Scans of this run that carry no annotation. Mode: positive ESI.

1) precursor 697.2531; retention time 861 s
177.1390 10
309.3578 10
311.3609 21
371.1843 18
441.3801 18
483.2827 10
548.6901 12
593.1342 10
600.1940 14
608.4496 15
612.1805 78
613.2305 24
633.9378 25
636.9941 31
638.5726 18
639.6023 24
640.4210 13
641.3667 12
652.8175 20
654.2802 13
659.4666 10
661.6695 20
662.5993 11
667.5208 10
677.9791 18
679.4237 100
680.4622 60
687.7300 11

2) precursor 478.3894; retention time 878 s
167.9721 8
223.1725 6
254.0951 5
293.2198 9
322.0623 7
343.2104 13
349.3369 6
356.9309 10
365.2438 9
391.2083 15
392.8586 20
393.8857 11
397.1665 7
405.2431 7
414.9802 18
416.2060 7
418.2036 31
419.1799 18
420.2674 24
422.1821 5
436.1388 6
440.2386 11
442.4836 7
443.3544 11
446.2835 7
450.4537 7
460.2195 100
461.1614 69

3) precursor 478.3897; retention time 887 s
164.0994 4
168.0522 12
276.2485 5
306.3741 6
318.1463 5
342.9443 9
349.2697 11
357.0911 13
358.1835 7
375.9423 6
391.3235 24
393.1922 22
394.1594 7
397.1300 6
402.8940 5
405.2687 7
415.0908 13
418.2255 22
419.2522 18
420.4289 21
424.2009 7
433.2982 9
436.2522 6
446.2984 9
460.2823 100
461.3018 53
462.4108 9
469.4972 16

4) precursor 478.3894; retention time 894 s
165.0416 9
168.0544 6
174.0967 10
321.0204 12
334.9173 8
343.1429 8
347.2339 9
349.3168 8
357.1837 10
384.1158 5
390.1597 8
391.2216 26
392.9407 22
394.0297 10
404.3591 6
405.2757 7
418.2053 12
419.1621 13
420.0299 11
421.1147 13
423.3388 12
433.3481 7
437.0618 7
442.3158 9
443.2603 9
460.2274 100
461.3235 85
478.3890 13

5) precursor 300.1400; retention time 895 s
97.0922 7
113.1126 11
140.0208 14
161.1112 7
163.1767 9
165.2065 4
167.0884 7
167.9987 14
170.9334 10
200.0486 16
208.2326 5
215.0904 23
215.8879 30
224.9938 17
227.1638 7
233.0991 14
242.1852 8
243.1819 16
255.1209 2
257.8530 37
259.0574 21
268.2739 25
270.1248 7
272.2193 18
282.1215 100
283.3198 66
291.7283 30

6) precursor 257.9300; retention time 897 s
97.0790 19
117.1035 10
119.0420 24
122.9354 7
124.1456 9
132.1470 20
148.1657 11
149.0860 16
166.0874 12
168.8450 8
171.2063 20
195.2144 8
196.1321 10
197.1810 18
198.0459 26
207.7778 16
211.2132 14
213.1623 28
214.9171 34
215.9708 16
223.1847 8
226.2018 8
229.1856 37
230.2236 25
230.9373 8
239.1982 38
240.2594 100
241.1656 86

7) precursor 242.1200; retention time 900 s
71.0892 4
80.9638 3
100.0651 8
101.0226 4
109.1319 3
111.0932 12
124.8390 6
128.8551 7
131.1345 7
142.1877 3
143.1811 5
151.0120 10
164.0162 3
169.1357 7
178.1321 7
179.0892 11
182.1440 51
196.0071 25
206.1392 22
207.1879 3
210.0999 4
213.9626 8
224.1995 72
225.2594 100

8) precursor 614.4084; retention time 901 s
227.0497 1
300.9271 1
341.2285 1
357.0420 1
415.2745 4
529.1581 2
530.1270 1
539.7552 1
551.2971 1
553.8735 1
554.7366 1
555.5391 1
556.4608 1
572.3349 1
573.4061 1
579.3737 1
584.3163 1
596.4092 5
597.4089 15
606.3984 1
614.4094 100

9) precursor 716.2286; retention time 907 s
133.0864 3
147.0650 2
149.0447 9
207.0320 3
221.0850 6
223.0643 15
225.0435 9
237.0797 67
266.9995 11
281.0515 27
285.0102 25
299.0626 17
311.0985 3
341.0181 41
355.0706 100
359.0291 32
371.1016 5
429.0889 16

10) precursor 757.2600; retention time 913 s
184.0730 24
387.0060 24
423.0111 21
466.1512 19
514.0272 13
571.4757 18
613.1303 14
620.9162 33
653.3707 29
659.2286 13
672.0032 100
673.0959 52
682.0711 15
688.0982 14
694.5905 23
696.2848 18
697.3239 33
699.4767 17
707.8563 26
709.6137 15
713.4713 13
722.8983 27
725.7285 30
727.0759 15
727.7441 17
738.6753 26
739.6638 54
740.4638 16

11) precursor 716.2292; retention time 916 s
104.0052 5
133.0863 16
134.9045 6
147.0397 6
149.0453 9
165.1024 6
186.0992 6
223.0645 14
230.7743 7
237.0799 66
242.9425 7
266.9983 10
281.0518 21
285.0109 30
287.7423 5
299.0605 16
307.8802 6
308.1360 6
319.6731 7
325.2152 5
341.0179 48
355.0702 100
359.0284 32
429.0898 17
429.2829 7
475.3102 7
588.6995 6
607.7155 6

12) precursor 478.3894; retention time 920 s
164.9697 6
168.0316 12
198.0973 6
293.2759 8
297.2564 7
310.1702 12
349.1142 8
357.1755 18
358.1236 6
359.2127 5
362.4206 6
380.3959 7
391.2356 15
392.2890 7
393.0670 16
393.9245 11
405.1958 10
415.1920 7
418.1249 48
419.2275 30
420.3939 15
428.3811 6
435.8296 9
437.0344 10
443.2663 9
460.1757 100
461.2656 59
470.2593 6

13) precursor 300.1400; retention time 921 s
125.9001 17
146.8552 6
159.0991 3
168.0754 17
176.1769 5
189.1184 4
236.0157 13
240.0595 21
241.0450 10
242.0930 11
243.7455 8
254.0951 9
264.2473 12
266.2613 8
282.2503 96
283.2588 100
300.1378 20

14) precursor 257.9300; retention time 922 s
88.9714 5
90.1217 8
99.1353 15
102.9692 16
106.0384 3
113.1149 7
121.0226 10
127.0205 5
135.9315 5
151.9615 3
171.1020 7
173.1161 5
184.1214 24
196.9602 34
198.0887 18
199.1835 12
199.9514 4
201.0947 9
212.2088 7
215.1752 38
216.0948 25
216.8528 4
223.2029 9
224.2035 4
230.1583 26
239.1201 21
240.1729 81
241.1690 100

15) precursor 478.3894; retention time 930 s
152.1428 6
168.0608 10
280.7632 7
326.2393 6
335.1989 8
342.0575 11
343.1432 9
345.3393 9
346.3068 8
357.0648 14
358.1811 8
359.1530 10
391.1944 30
392.9188 29
393.9980 14
396.9986 7
414.9510 14
418.3216 26
419.1757 22
420.2838 44
422.3894 13
423.1718 8
433.3384 6
436.3117 8
442.0925 8
443.2006 9
460.1123 100
461.2803 72

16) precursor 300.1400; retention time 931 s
123.0924 2
124.0697 6
130.8595 4
132.8366 7
140.0970 4
155.1900 2
163.0359 6
174.1410 3
198.8313 5
200.2582 17
212.1989 6
219.2267 3
225.8183 7
237.8862 26
240.9380 3
243.0182 3
262.1359 13
265.1812 12
281.7298 51
283.3316 100

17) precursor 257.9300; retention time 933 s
85.0057 4
99.1335 7
117.1371 6
122.9911 7
129.0926 17
145.1105 6
147.0152 9
159.1450 8
161.0392 6
163.1157 6
164.0197 16
170.1746 5
180.1140 15
183.2338 9
186.1912 5
187.1765 21
197.9732 23
198.8440 5
201.1915 6
215.0376 30
217.0685 10
217.9301 9
220.0618 6
221.9930 7
231.1516 9
239.1962 8
240.0030 34
241.0626 100

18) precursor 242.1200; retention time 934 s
80.9587 8
123.0958 3
126.1187 4
130.0386 9
143.1455 5
150.0413 11
153.0881 6
168.1506 9
168.9545 3
170.0091 4
182.2254 68
184.1610 9
195.2079 3
196.1752 28
200.2122 28
206.2495 4
224.2304 100
225.2283 38
232.0447 7

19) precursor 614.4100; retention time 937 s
227.1515 7
300.8905 4
341.2022 6
358.0658 3
415.2517 29
528.4583 5
529.1519 10
529.9785 4
551.1222 4
554.1127 10
555.0836 7
556.1360 7
577.7433 5
578.5876 3
579.3181 5
584.3788 5
585.3868 6
596.3444 33
597.3214 100
605.9119 6

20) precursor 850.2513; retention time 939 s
113.0909 7
137.0566 7
149.0447 16
223.0639 16
267.0008 14
281.0523 32
285.0104 30
299.0637 20
341.0174 33
355.0702 100
359.0281 35
385.7213 7
429.0866 10
673.7397 8
708.9434 7

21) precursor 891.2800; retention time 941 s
516.4398 11
529.4438 12
555.1906 9
565.3310 13
572.6682 8
577.4029 23
605.5411 11
677.2143 13
678.2003 9
678.8235 22
703.4937 29
705.5931 7
728.8787 7
769.3497 12
791.8704 7
793.2045 8
800.0976 27
806.0980 52
809.6943 29
811.8546 7
813.4222 19
828.3223 9
831.5828 46
845.6208 9
846.8580 8
854.9267 9
861.3873 7
873.3128 100

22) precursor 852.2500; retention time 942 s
281.0370 14
281.9918 7
282.9980 6
285.0300 5
341.0221 12
342.0368 5
343.0116 6
354.9637 56
356.0081 27
356.9598 48
370.8672 14
372.0427 9
373.0249 10
429.1121 8
430.1024 7
431.1428 14
445.0184 11
445.9872 17
447.1431 20
502.9679 6
504.2059 9
505.0682 17
519.1382 4
521.1180 7
578.8835 15
815.1012 7
816.3181 28
817.1552 100

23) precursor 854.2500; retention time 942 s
281.0619 6
283.0418 9
343.0288 7
355.0110 20
356.0404 17
357.0952 43
357.9915 14
359.0184 16
371.0952 6
372.3157 6
373.0773 18
374.0797 7
430.2688 8
431.0785 8
432.0658 8
433.1204 6
446.0420 8
447.1009 14
449.0494 6
505.1065 15
506.1446 6
507.1293 7
579.0383 7
580.0044 6
581.1179 7
818.4579 37
819.1508 100
837.5466 6

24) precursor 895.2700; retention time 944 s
338.2096 73
469.2757 46
480.5446 17
523.0085 26
530.9612 23
550.3930 50
609.4741 44
617.2162 46
629.4387 30
653.9384 38
733.4711 45
757.3802 19
760.0638 25
763.7111 27
774.0047 44
781.8008 21
785.6332 21
801.1252 78
810.0620 63
813.8525 100
823.3101 26
834.6543 32
836.9879 70
837.9486 40
850.7955 29
856.7581 30
875.6184 16
877.7548 81

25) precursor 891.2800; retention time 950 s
184.9562 27
412.1144 13
445.0063 16
446.9993 17
557.5809 10
578.4203 22
588.3593 14
592.9062 19
611.3247 11
647.3593 15
663.3049 47
667.5374 14
671.6968 18
719.0902 14
729.3453 14
733.2211 12
745.3397 28
748.7092 53
757.5131 15
781.8195 10
786.6730 15
797.0465 17
805.8174 57
809.5732 43
830.8442 100
833.1011 13
848.9257 47
873.4323 18

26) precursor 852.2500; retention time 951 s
281.1085 5
282.0975 4
283.0672 8
297.1080 4
299.1160 4
341.0603 6
355.1326 31
356.1223 16
357.0736 35
371.1483 7
372.1133 11
373.0605 7
429.0600 6
430.1202 5
431.1942 10
445.2822 9
447.1427 9
503.3363 5
505.2056 15
521.2249 5
551.4432 4
558.2845 4
577.0981 6
578.2485 6
595.2451 6
767.4485 4
815.7037 8
817.1135 100

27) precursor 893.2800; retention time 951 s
217.2754 28
405.3301 6
511.3582 17
547.5349 18
577.0412 11
594.1791 32
632.7626 6
637.2657 5
687.4870 4
691.7142 29
705.6741 5
772.5507 47
774.9778 36
807.6049 14
808.7654 17
809.6332 6
825.8703 12
829.3586 20
830.9428 17
831.8444 36
833.7377 18
835.3591 7
858.5299 19
874.7556 22
875.8868 100

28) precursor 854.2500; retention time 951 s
223.0302 9
280.9738 13
282.9839 25
283.9461 8
299.1420 14
355.0777 33
355.9995 28
357.0441 86
358.0710 25
358.9935 22
371.0251 9
372.0433 13
373.0205 10
429.1428 8
431.1061 18
445.1413 19
447.1759 20
448.1691 17
505.1265 13
506.0603 13
579.0936 9
580.4640 30
769.2009 24
817.4694 8
818.3900 37
819.1982 100
836.7869 13
837.4957 24

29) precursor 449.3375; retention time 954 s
151.0663 6
219.1370 9
225.2568 9
290.2509 7
313.0279 6
319.0816 6
320.8954 6
322.8484 6
361.4443 7
362.3413 9
364.0685 9
365.0084 7
386.0070 8
387.6731 7
389.2486 13
391.3476 25
393.2483 9
396.2711 5
403.2322 7
404.1962 9
405.3576 6
407.0572 7
413.2785 10
430.7948 12
431.4215 100
432.1802 17
433.0941 14
440.7088 24

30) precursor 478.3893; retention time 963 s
167.9804 9
168.8888 8
181.2219 11
287.1093 8
342.9653 13
348.2181 10
349.2258 15
357.0913 23
391.0989 15
392.7723 9
393.8996 12
405.3408 9
415.1176 25
418.0032 26
419.1487 29
419.9537 15
421.1046 14
423.0926 9
432.2708 9
434.1601 13
438.1085 9
443.2578 15
446.2363 11
460.1742 100
461.2608 84
467.4977 11
469.5194 11
470.3740 10

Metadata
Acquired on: LTQ Velos ETD
This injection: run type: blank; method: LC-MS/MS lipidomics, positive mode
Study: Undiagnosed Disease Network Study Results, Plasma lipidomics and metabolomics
